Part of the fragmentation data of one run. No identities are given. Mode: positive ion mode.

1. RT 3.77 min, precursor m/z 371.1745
mz_values = { 371.174, 369.195, 369.160, 355.181, 353.167, 341.160, 329.161, 327.184, 313.125, 299.183, 259.157, 250.959, 247.917, 247.118, 245.097, 242.029, 203.085, 201.067, 191.086, 189.067, 177.066, 175.047, 171.089, 165.065, 163.051, 161.072, 153.069, 147.093, 145.080, 131.058, 120.948 };
intensity_values = { 999, 67, 137, 185, 76, 55, 71, 88, 73, 60, 53, 57, 113, 63, 98, 55, 71, 101, 73, 53, 70, 56, 52, 57, 55, 65, 51, 87, 60, 81, 55 };

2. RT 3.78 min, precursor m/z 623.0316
mz_values = { 623.032, 558.014, 541.006, 540.003, 477.985, 475.989, 457.979, 455.982, 415.966, 413.968, 393.963, 351.951, 331.942, 291.925, 289.930, 269.923 };
intensity_values = { 999, 282, 89, 856, 322, 192, 54, 174, 116, 111, 183, 66, 95, 39, 54, 38 };

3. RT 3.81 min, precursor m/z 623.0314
mz_values = { 623.032, 558.015, 541.008, 540.004, 478.983, 477.985, 475.989, 457.978, 455.983, 415.966, 413.970, 395.958, 393.963, 353.946, 351.949, 331.943, 291.925, 289.930, 269.923 };
intensity_values = { 999, 244, 92, 805, 33, 270, 173, 44, 143, 106, 115, 34, 174, 47, 65, 84, 38, 57, 35 };

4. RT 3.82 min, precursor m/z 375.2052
mz_values = { 375.206, 373.189, 359.210, 359.183, 357.194, 355.179, 331.176, 327.180, 315.143, 277.127, 275.113, 273.168, 260.153, 260.119, 259.152, 259.115, 247.111, 245.100, 233.094, 231.119, 231.077, 229.101, 221.097, 215.047, 207.082, 203.086, 191.083, 189.070, 177.065, 163.086, 151.052, 145.075, 130.975, 109.035, 105.042, 92.999 };
intensity_values = { 999, 239, 14, 13, 47, 13, 87, 19, 13, 14, 13, 34, 15, 16, 52, 57, 20, 13, 15, 66, 17, 17, 16, 16, 28, 23, 59, 12, 20, 13, 20, 31, 13, 12, 19, 13 };

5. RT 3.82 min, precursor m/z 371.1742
mz_values = { 371.175, 369.192, 369.156, 355.178, 343.182, 327.184, 311.934, 299.158, 273.130, 271.928, 255.124, 247.918, 243.116, 233.100, 209.032, 207.081, 205.066, 200.097, 199.008, 191.083, 191.047, 175.053, 161.107, 151.086, 148.026, 147.090, 145.076, 143.057, 131.059, 123.053, 121.038, 120.945, 105.039, 91.022 };
intensity_values = { 999, 118, 159, 101, 69, 95, 76, 53, 57, 53, 72, 70, 57, 68, 85, 54, 81, 80, 51, 166, 76, 68, 60, 67, 65, 81, 58, 53, 65, 76, 70, 54, 93, 68 };

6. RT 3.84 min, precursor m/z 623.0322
mz_values = { 623.032, 558.015, 541.006, 540.004, 477.985, 475.989, 457.978, 455.982, 415.967, 413.969, 395.959, 393.963, 353.945, 351.950, 331.943, 311.935, 291.925, 290.914, 289.930, 269.921 };
intensity_values = { 999, 267, 99, 873, 344, 187, 48, 170, 124, 129, 37, 186, 38, 68, 102, 35, 38, 38, 70, 36 };

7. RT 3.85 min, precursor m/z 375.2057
mz_values = { 375.205, 373.188, 357.196, 345.198, 332.176, 331.178, 285.095, 273.169, 273.124, 261.137, 260.121, 259.155, 259.113, 247.112, 239.077, 231.118, 229.106, 207.075, 191.083, 189.069, 177.036, 169.076, 163.086, 163.048, 159.096, 147.091, 147.056, 140.997, 139.089, 137.068, 135.090, 133.074, 130.971, 107.056, 105.038, 79.019 };
intensity_values = { 999, 223, 22, 22, 15, 46, 15, 32, 14, 13, 17, 17, 41, 21, 16, 57, 22, 15, 67, 18, 15, 13, 16, 21, 15, 18, 14, 14, 17, 24, 18, 21, 13, 23, 19, 20 };

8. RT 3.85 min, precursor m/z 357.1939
mz_values = { 357.194, 355.177, 341.187, 339.186, 315.179, 305.095, 285.216, 271.113, 233.031, 231.124, 217.105, 213.023, 209.028, 201.104, 197.111, 187.011, 182.084, 179.068, 175.051, 170.080, 161.072, 159.096, 158.084, 157.073, 151.050, 149.070, 147.092, 145.073, 137.069, 135.090, 135.055, 133.074, 119.057, 107.055, 107.015, 91.022 };
intensity_values = { 999, 401, 89, 121, 53, 60, 47, 77, 69, 52, 56, 55, 58, 66, 54, 62, 58, 50, 61, 54, 75, 47, 47, 48, 50, 61, 87, 101, 59, 73, 81, 83, 56, 81, 70, 81 };

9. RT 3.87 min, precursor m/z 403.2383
mz_values = { 403.242, 401.218, 401.189, 373.187, 371.174, 357.190, 344.218, 343.214, 326.209, 325.202, 231.117, 147.093, 137.069, 119.057, 107.055, 105.039 };
intensity_values = { 28, 43, 48, 22, 25, 21, 182, 999, 20, 77, 47, 25, 33, 26, 23, 24 };

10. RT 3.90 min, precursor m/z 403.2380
mz_values = { 401.220, 401.186, 388.189, 387.177, 373.190, 371.172, 369.160, 359.176, 357.192, 355.177, 344.218, 343.214, 341.167, 325.206, 231.122, 227.041, 211.128, 203.088, 197.114, 173.110, 173.076, 169.076, 163.090, 161.070, 157.077, 147.092, 145.077, 137.071, 135.092, 133.074, 121.074, 119.056, 107.056, 105.038, 95.053, 84.927 };
intensity_values = { 63, 138, 31, 113, 58, 57, 51, 96, 116, 32, 135, 999, 83, 31, 44, 29, 43, 27, 41, 37, 30, 28, 54, 26, 57, 42, 49, 80, 26, 46, 45, 56, 40, 34, 34, 26 };

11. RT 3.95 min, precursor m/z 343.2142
mz_values = { 343.214, 341.195, 341.172, 327.177, 325.201, 323.167, 267.196, 267.102, 217.101, 213.021, 199.125, 197.115, 197.083, 193.038, 187.089, 185.109, 175.093, 173.108, 166.041, 163.125, 163.087, 161.071, 161.035, 159.093, 157.076, 149.110, 145.075, 144.068, 137.070, 133.079, 131.056, 129.042, 123.052, 121.037, 119.055, 103.023 };
intensity_values = { 999, 151, 136, 72, 39, 39, 36, 53, 53, 58, 58, 36, 55, 35, 54, 36, 43, 71, 34, 41, 39, 50, 36, 69, 79, 61, 74, 41, 155, 34, 35, 49, 63, 65, 92, 41 };

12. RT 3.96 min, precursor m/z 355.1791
mz_values = { 355.178, 341.174, 339.182, 337.166, 302.133, 257.060, 212.138, 207.005, 205.040, 203.130, 198.036, 197.110, 187.019, 173.113, 165.067, 163.088, 160.054, 159.089, 157.076, 151.088, 150.077, 148.057, 147.094, 147.057, 145.075, 142.981, 137.070, 133.073, 131.057, 124.964, 121.035, 119.056, 109.036, 105.038, 95.018, 91.024 };
intensity_values = { 999, 91, 112, 84, 72, 74, 90, 77, 93, 102, 75, 70, 83, 93, 98, 80, 93, 122, 199, 70, 70, 80, 108, 121, 115, 110, 81, 70, 159, 80, 113, 80, 76, 221, 71, 81 };

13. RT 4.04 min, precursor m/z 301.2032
mz_values = { 211.132, 199.129, 197.114, 187.126, 185.111, 183.094, 177.105, 175.089, 173.109, 173.072, 171.094, 169.077, 163.089, 161.072, 159.092, 157.078, 149.071, 147.091, 145.075, 143.059, 137.069, 135.091, 135.054, 133.073, 131.058, 123.053, 121.073, 119.056, 117.041, 109.071, 109.035, 107.055, 105.040, 95.054, 93.038, 91.022 };
intensity_values = { 288, 315, 503, 280, 456, 354, 282, 409, 379, 258, 811, 379, 430, 608, 999, 633, 358, 584, 827, 522, 448, 549, 367, 930, 677, 359, 333, 891, 284, 399, 320, 777, 663, 292, 539, 276 };

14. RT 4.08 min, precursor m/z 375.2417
mz_values = { 375.241, 373.188, 359.196, 357.232, 357.195, 355.183, 345.156, 343.179, 341.164, 327.181, 275.109, 243.121, 175.050, 161.072, 159.091, 157.077, 147.092, 145.073, 143.059, 133.073, 131.059, 121.035, 119.056, 105.040, 93.038 };
intensity_values = { 999, 111, 5, 18, 7, 10, 12, 5, 6, 10, 8, 7, 18, 6, 10, 6, 7, 7, 7, 7, 6, 6, 7, 7, 8 };

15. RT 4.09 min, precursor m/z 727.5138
mz_values = { 377.248, 376.245, 375.242, 374.193, 373.190 };
intensity_values = { 36, 233, 999, 30, 129 };

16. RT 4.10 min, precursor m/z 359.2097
mz_values = { 359.210, 357.193, 357.158, 341.200, 339.187, 311.154, 299.143, 261.128, 247.118, 245.134, 243.126, 233.099, 232.123, 231.119, 229.064, 227.057, 217.103, 207.076, 199.129, 198.079, 193.033, 191.089, 177.068, 173.109, 165.065, 157.072, 147.055, 143.061, 137.070, 133.073, 133.035, 129.042, 119.058, 95.051, 91.022, 81.035 };
intensity_values = { 999, 526, 99, 44, 60, 34, 34, 65, 36, 35, 49, 42, 51, 177, 31, 40, 32, 35, 37, 39, 31, 31, 35, 42, 31, 37, 30, 39, 44, 47, 31, 30, 48, 33, 29, 44 };

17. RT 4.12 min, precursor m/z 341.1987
mz_values = { 341.197, 339.165, 313.167, 300.219, 298.118, 267.197, 213.019, 211.127, 195.084, 177.062, 171.096, 163.088, 163.050, 162.983, 159.092, 157.077, 149.070, 145.072, 144.065, 143.061, 137.069, 136.093, 135.094, 133.075, 132.065, 131.057, 126.979, 116.001, 107.055, 105.040 };
intensity_values = { 999, 30, 37, 40, 28, 30, 29, 30, 30, 28, 35, 29, 34, 35, 59, 76, 37, 42, 41, 45, 40, 50, 35, 38, 30, 48, 37, 36, 92, 30 };

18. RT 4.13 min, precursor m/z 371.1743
mz_values = { 371.174, 369.194, 369.154, 359.170, 355.178, 353.163, 327.180, 271.078, 255.114, 243.120, 225.067, 201.106, 197.030, 183.015, 171.094, 159.054, 157.077, 147.091, 147.053, 145.075, 143.058, 139.049, 137.068, 133.075, 124.057, 123.089, 121.071, 119.057, 93.038 };
intensity_values = { 999, 49, 88, 57, 51, 152, 106, 45, 44, 44, 45, 45, 52, 48, 61, 84, 53, 50, 46, 74, 51, 54, 57, 80, 54, 65, 52, 51, 49 };

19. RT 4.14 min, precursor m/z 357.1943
mz_values = { 357.194, 355.180, 339.184, 232.121, 231.119, 175.087, 149.033, 148.060, 145.076, 105.040 };
intensity_values = { 999, 70, 17, 82, 653, 17, 27, 39, 14, 19 };

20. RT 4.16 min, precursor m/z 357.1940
mz_values = { 357.194, 355.179, 341.165, 339.184, 331.179, 315.112, 301.127, 279.041, 265.094, 261.133, 259.151, 257.138, 232.124, 231.119, 216.094, 215.040, 205.032, 185.114, 183.094, 175.091, 173.111, 163.086, 159.091, 149.072, 148.059, 147.091, 145.075, 143.058, 136.093, 135.052, 131.059, 119.057, 117.040, 107.056, 95.054, 93.038 };
intensity_values = { 999, 248, 24, 26, 27, 22, 29, 22, 22, 29, 31, 33, 32, 380, 30, 25, 23, 27, 32, 39, 21, 22, 25, 23, 25, 37, 30, 28, 24, 28, 26, 23, 24, 29, 30, 28 };

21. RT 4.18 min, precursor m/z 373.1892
mz_values = { 373.189, 371.208, 371.172, 357.202, 355.945, 355.175, 343.180, 341.207, 327.184, 313.166, 246.106, 243.085, 225.064, 220.054, 205.029, 202.078, 195.094, 189.067, 183.094, 175.051, 162.042, 161.070, 159.057, 157.076, 149.071, 147.091, 145.077, 143.057, 137.070, 135.053, 120.062, 107.055 };
intensity_values = { 999, 135, 434, 62, 61, 71, 86, 57, 112, 63, 49, 48, 53, 50, 52, 60, 54, 136, 51, 60, 55, 88, 54, 86, 59, 69, 85, 50, 112, 57, 74, 60 };

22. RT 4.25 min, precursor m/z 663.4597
mz_values = { 345.222, 345.196, 344.217, 343.214, 342.201, 341.198 };
intensity_values = { 39, 28, 227, 999, 90, 368 };

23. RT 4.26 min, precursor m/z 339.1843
mz_values = { 339.181, 291.115, 215.037, 198.090, 197.111, 197.071, 189.146, 187.125, 183.096, 180.075, 177.105, 173.109, 173.075, 171.095, 161.075, 159.091, 157.077, 155.062, 154.053, 151.085, 147.091, 145.075, 144.068, 143.060, 135.092, 133.075, 131.058, 123.052, 121.073, 120.059, 119.056, 107.053, 105.041, 95.054, 95.016, 93.037 };
intensity_values = { 910, 470, 516, 670, 453, 430, 401, 585, 545, 483, 539, 756, 467, 631, 457, 477, 542, 417, 391, 447, 779, 894, 437, 999, 453, 719, 605, 762, 545, 509, 536, 884, 851, 680, 411, 496 };

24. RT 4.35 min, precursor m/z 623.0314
mz_values = { 623.031, 559.017, 558.015, 541.006, 540.004, 478.982, 477.985, 475.989, 457.979, 455.982, 415.966, 413.970, 395.957, 393.962, 351.952, 331.943, 289.930 };
intensity_values = { 999, 36, 286, 110, 841, 46, 340, 176, 56, 146, 119, 120, 38, 176, 76, 112, 52 };

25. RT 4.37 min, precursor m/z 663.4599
mz_values = { 345.222, 344.218, 343.214, 342.202, 341.198 };
intensity_values = { 43, 248, 999, 59, 216 };

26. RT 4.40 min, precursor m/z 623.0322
mz_values = { 623.032, 558.015, 541.006, 540.004, 477.984, 475.989, 457.978, 455.982, 415.966, 413.969, 393.964, 351.950, 331.943, 289.930 };
intensity_values = { 999, 249, 78, 766, 301, 168, 36, 141, 91, 104, 160, 51, 82, 48 };

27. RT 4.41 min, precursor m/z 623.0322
mz_values = { 623.032, 558.015, 541.009, 540.004, 478.985, 477.986, 475.990, 457.978, 455.982, 415.966, 413.970, 395.958, 393.963, 373.955, 353.946, 351.950, 331.943, 291.926, 290.914, 289.931, 269.922 };
intensity_values = { 999, 286, 88, 827, 41, 285, 179, 45, 174, 109, 110, 36, 196, 43, 42, 62, 98, 39, 41, 49, 36 };

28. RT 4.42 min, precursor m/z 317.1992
mz_values = { 213.145, 199.090, 197.112, 187.128, 185.110, 175.088, 173.109, 173.074, 171.093, 163.087, 161.072, 159.092, 159.055, 157.077, 156.068, 155.061, 149.071, 147.091, 147.055, 145.075, 143.059, 137.070, 135.089, 135.054, 133.074, 131.058, 129.042, 123.054, 121.073, 121.037, 119.057, 117.040, 107.054, 105.039, 95.055, 93.037 };
intensity_values = { 241, 288, 249, 341, 425, 420, 426, 245, 453, 559, 688, 567, 430, 622, 284, 382, 444, 455, 464, 735, 583, 423, 239, 416, 999, 856, 334, 257, 494, 351, 848, 273, 485, 760, 276, 831 };

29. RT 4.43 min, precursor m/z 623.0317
mz_values = { 623.032, 558.014, 541.005, 540.004, 477.986, 475.989, 457.979, 455.983, 415.966, 413.969, 395.959, 393.963, 373.957, 353.946, 351.950, 331.944, 289.930 };
intensity_values = { 999, 276, 109, 859, 307, 153, 59, 153, 119, 127, 42, 176, 40, 43, 70, 96, 61 };

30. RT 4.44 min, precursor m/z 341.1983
mz_values = { 341.198, 339.184, 235.051, 227.163, 218.025, 201.105, 199.127, 190.072, 189.110, 185.109, 184.106, 171.098, 161.031, 160.097, 159.093, 157.077, 152.998, 151.088, 149.071, 148.027, 147.089, 146.081, 145.075, 139.088, 137.069, 119.058, 109.034, 108.054, 105.041, 93.037 };
intensity_values = { 999, 121, 46, 38, 44, 54, 43, 39, 57, 47, 52, 47, 39, 48, 44, 46, 38, 67, 46, 38, 84, 38, 137, 48, 66, 91, 102, 45, 145, 57 };

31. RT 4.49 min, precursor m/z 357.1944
mz_values = { 357.194, 355.175, 341.200, 341.165, 340.186, 339.184, 327.187, 313.160, 309.135, 281.055, 257.097, 246.111, 245.098, 235.073, 231.117, 221.115, 219.116, 207.047, 197.031, 191.082, 190.077, 187.093, 175.053, 163.088, 163.050, 161.071, 147.089, 147.018, 144.068, 137.069, 135.054, 123.053, 121.074, 107.056, 105.037, 79.019 };
intensity_values = { 999, 94, 22, 16, 19, 18, 16, 15, 14, 17, 24, 15, 22, 20, 32, 15, 17, 16, 14, 52, 20, 15, 15, 36, 17, 28, 27, 19, 15, 41, 16, 21, 20, 15, 22, 15 };

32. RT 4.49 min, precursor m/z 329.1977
mz_values = { 329.197, 327.179, 327.147, 217.106, 207.096, 197.112, 197.076, 191.087, 189.077, 187.090, 185.113, 175.093, 173.074, 163.049, 161.070, 159.090, 159.057, 157.077, 156.070, 155.062, 149.109, 147.055, 145.071, 143.061, 142.053, 137.068, 135.054, 133.076, 131.059, 130.049, 121.036, 107.055, 105.039, 95.054, 93.034, 91.022 };
intensity_values = { 999, 132, 65, 45, 41, 41, 64, 83, 43, 45, 64, 46, 56, 70, 84, 63, 49, 60, 40, 44, 40, 53, 65, 64, 48, 48, 91, 72, 114, 41, 50, 117, 66, 42, 70, 73 };

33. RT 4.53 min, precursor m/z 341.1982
mz_values = { 341.198, 339.180, 339.150, 329.088, 323.188, 309.115, 285.207, 285.090, 249.073, 229.056, 217.098, 213.024, 195.014, 184.063, 171.092, 163.087, 161.069, 159.096, 157.078, 147.090, 147.056, 145.076, 143.060, 140.995, 137.069, 135.089, 131.058, 123.054, 121.073, 119.058, 117.041, 109.071, 109.036, 105.039, 81.034, 79.022 };
intensity_values = { 999, 83, 93, 69, 122, 73, 66, 86, 79, 131, 68, 98, 106, 86, 84, 173, 120, 87, 92, 92, 81, 98, 72, 198, 162, 76, 89, 88, 76, 66, 75, 105, 66, 107, 107, 80 };

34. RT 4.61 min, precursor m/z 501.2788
mz_values = { 501.278, 499.301, 499.267, 482.245, 481.291, 392.166, 373.185, 359.204, 359.179, 344.217, 343.214, 341.192, 329.124, 325.201, 253.090, 233.069, 219.082, 191.086, 189.110, 189.070, 187.093, 185.111, 183.096, 181.063, 181.025, 159.093, 145.075, 143.061, 138.988, 137.069, 137.032, 124.961, 109.036, 107.055, 95.053, 92.999 };
intensity_values = { 183, 353, 218, 50, 89, 53, 110, 67, 52, 173, 999, 110, 50, 77, 68, 58, 60, 76, 53, 58, 51, 55, 51, 67, 72, 80, 66, 52, 50, 140, 58, 55, 56, 70, 68, 51 };

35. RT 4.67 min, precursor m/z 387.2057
mz_values = { 387.203, 385.195, 359.182, 357.196, 355.185, 355.150, 341.198, 327.186, 323.145, 317.108, 313.165, 287.114, 285.171, 261.098, 257.137, 245.030, 233.098, 219.050, 213.066, 199.056, 185.111, 177.070, 174.044, 163.087, 161.072, 159.092, 156.993, 149.066, 137.072, 137.032, 131.056, 123.052, 117.041, 110.946, 107.056, 105.040 };
intensity_values = { 999, 67, 80, 300, 79, 65, 153, 85, 66, 77, 75, 75, 76, 106, 165, 70, 122, 74, 76, 82, 62, 65, 72, 84, 88, 154, 62, 80, 168, 73, 62, 123, 86, 77, 75, 114 };

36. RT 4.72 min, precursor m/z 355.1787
mz_values = { 355.178, 353.166, 339.180, 307.110, 271.153, 261.063, 256.119, 247.109, 245.105, 238.115, 232.944, 211.130, 205.027, 203.126, 195.052, 188.060, 175.129, 171.007, 168.994, 165.065, 161.074, 159.090, 159.054, 155.061, 147.098, 145.073, 143.055, 137.069, 135.055, 133.074, 121.074, 119.015, 107.055, 105.041, 95.054, 93.037 };
intensity_values = { 999, 96, 119, 93, 67, 130, 73, 127, 62, 62, 62, 69, 95, 62, 69, 69, 80, 89, 73, 68, 79, 102, 75, 73, 101, 142, 69, 120, 66, 102, 117, 79, 115, 74, 76, 100 };

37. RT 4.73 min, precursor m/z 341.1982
mz_values = { 341.199, 339.184, 339.151, 324.190, 323.184, 283.191, 257.106, 255.193, 235.081, 227.122, 219.047, 218.021, 215.164, 201.144, 201.106, 198.123, 195.096, 189.105, 175.052, 173.111, 159.013, 157.077, 149.076, 147.090, 147.053, 145.074, 144.067, 143.059, 137.074, 135.092, 133.073, 131.056, 129.044, 121.073, 107.057, 105.039 };
intensity_values = { 999, 116, 50, 52, 67, 55, 57, 55, 63, 55, 56, 59, 52, 55, 55, 47, 56, 52, 60, 49, 47, 66, 49, 71, 50, 96, 81, 78, 100, 69, 50, 46, 73, 55, 73, 114 };

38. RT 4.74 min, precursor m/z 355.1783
mz_values = { 355.179, 353.162, 339.177, 273.089, 271.081, 230.119, 229.094, 229.059, 219.048, 209.028, 199.045, 197.076, 197.034, 195.064, 191.086, 189.061, 188.060, 187.092, 183.096, 175.120, 173.073, 165.070, 152.087, 151.048, 144.038, 138.074, 137.070, 132.989, 131.060, 123.089, 121.071, 119.057, 111.049, 107.053, 93.035, 91.021 };
intensity_values = { 999, 191, 147, 105, 108, 95, 116, 112, 107, 106, 138, 114, 94, 99, 105, 117, 101, 103, 103, 98, 146, 97, 102, 107, 102, 111, 165, 95, 97, 145, 216, 114, 105, 175, 148, 99 };

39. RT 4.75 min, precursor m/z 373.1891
mz_values = { 373.190, 371.212, 371.173, 343.176, 342.168, 341.163, 327.179, 318.985, 315.147, 275.106, 271.918, 254.908, 247.915, 247.118, 235.006, 231.120, 223.043, 209.028, 195.010, 189.111, 189.067, 178.074, 173.070, 171.095, 161.073, 159.035, 157.078, 145.070, 135.090, 130.976, 122.984, 119.056, 105.038 };
intensity_values = { 999, 332, 222, 150, 164, 352, 115, 96, 62, 62, 97, 93, 81, 62, 59, 76, 65, 65, 62, 69, 84, 63, 60, 96, 59, 62, 91, 67, 90, 68, 68, 95, 77 };

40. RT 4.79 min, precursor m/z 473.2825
mz_values = { 471.267, 471.239, 470.286, 385.076, 370.197, 359.179, 344.216, 343.214, 341.195, 325.203, 316.110, 301.121, 299.101, 295.106, 290.981, 289.092, 275.152, 259.118, 241.100, 231.120, 231.045, 223.045, 195.080, 189.106, 187.089, 185.116, 163.089, 163.052, 161.108, 154.033, 153.028, 151.051, 145.076, 133.075, 123.052, 121.072 };
intensity_values = { 96, 65, 25, 23, 23, 24, 319, 999, 38, 36, 26, 26, 30, 39, 23, 29, 31, 28, 23, 72, 26, 22, 26, 23, 37, 42, 31, 39, 25, 32, 109, 32, 29, 37, 41, 32 };

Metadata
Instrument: maXis
Preparation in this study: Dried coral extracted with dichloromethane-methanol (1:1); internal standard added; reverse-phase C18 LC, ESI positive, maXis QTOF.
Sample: run type: standard; method: C18 reverse phase, ESI positive, maXis; extract: dichloromethane-methanol (1:1)
Title: Sarcophyton coral samples from Palau
